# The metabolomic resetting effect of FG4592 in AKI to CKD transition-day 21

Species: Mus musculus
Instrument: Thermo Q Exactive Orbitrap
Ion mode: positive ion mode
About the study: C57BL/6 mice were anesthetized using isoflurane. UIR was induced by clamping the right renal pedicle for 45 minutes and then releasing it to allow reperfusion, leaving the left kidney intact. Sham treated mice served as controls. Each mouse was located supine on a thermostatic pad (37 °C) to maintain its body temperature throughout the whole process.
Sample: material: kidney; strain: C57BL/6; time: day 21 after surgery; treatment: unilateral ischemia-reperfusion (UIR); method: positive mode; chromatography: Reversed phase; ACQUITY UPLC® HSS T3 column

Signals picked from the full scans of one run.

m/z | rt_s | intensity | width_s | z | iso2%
114.1 | 649 | 1.5e6 | 24 | 1 | -
123.1 | 649 | 1.1e6 | 18 | - | -
112.0 | 649 | 7.6e5 | 24 | - | -
132.1 | 649 | 4.5e5 | 21 | - | -
131.1 | 649 | 3.7e5 | 9 | - | -
168.1 | 649 | 2.0e5 | 12 | - | -
194.1 | 651 | 6.5e5 | 15 | - | -
284.3 | 651 | 5.1e5 | 32 | - | -
158.1 | 651 | 4.8e5 | 134 | - | -
111.1 | 651 | 4.3e5 | 6 | - | -
200.0 | 651 | 3.4e5 | 35 | - | -
205.1 | 652 | 1.8e6 | 9 | - | -
141.1 | 652 | 4.0e5 | 14 | - | -
156.0 | 652 | 3.6e5 | 81 | - | -
138.1 | 652 | 3.4e5 | 8 | - | -
129.0 | 652 | 3.3e5 | 6 | - | -
123.1 | 654 | 1.2e6 | 9 | - | -
193.1 | 654 | 4.3e5 | 6 | - | -
131.1 | 654 | 3.5e5 | 9 | - | -
176.1 | 654 | 2.4e5 | 12 | - | -
169.1 | 654 | 2.4e5 | 21 | - | -
316.3 | 654 | 2.3e5 | 32 | - | -
171.1 | 655 | 2.2e6 | 15 | 1 | -
219.2 | 655 | 1.2e6 | 6 | - | -
199.2 | 655 | 5.3e5 | 31 | - | -
146.1 | 655 | 4.4e5 | 35 | - | -
110.5 | 655 | 4.3e5 | 20 | - | -
280.2 | 655 | 4.1e5 | 9 | - | -
255.1 | 655 | 2.9e5 | 5 | - | -
158.1 | 655 | 2.3e5 | 9 | - | -
223.2 | 655 | 2.0e5 | 9 | - | -
357.3 | 657 | 1.6e6 | 6 | 1 | -
224.1 | 657 | 6.7e5 | 20 | 1 | -
167.0 | 657 | 5.8e5 | 74 | - | -
144.1 | 657 | 5.7e5 | 21 | - | -
111.1 | 657 | 4.2e5 | 12 | 1 | -
174.1 | 657 | 2.9e5 | 30 | - | -
356.2 | 657 | 2.5e5 | 6 | - | -
169.1 | 657 | 2.4e5 | 50 | - | -
137.0 | 658 | 2.4e6 | 81 | - | -
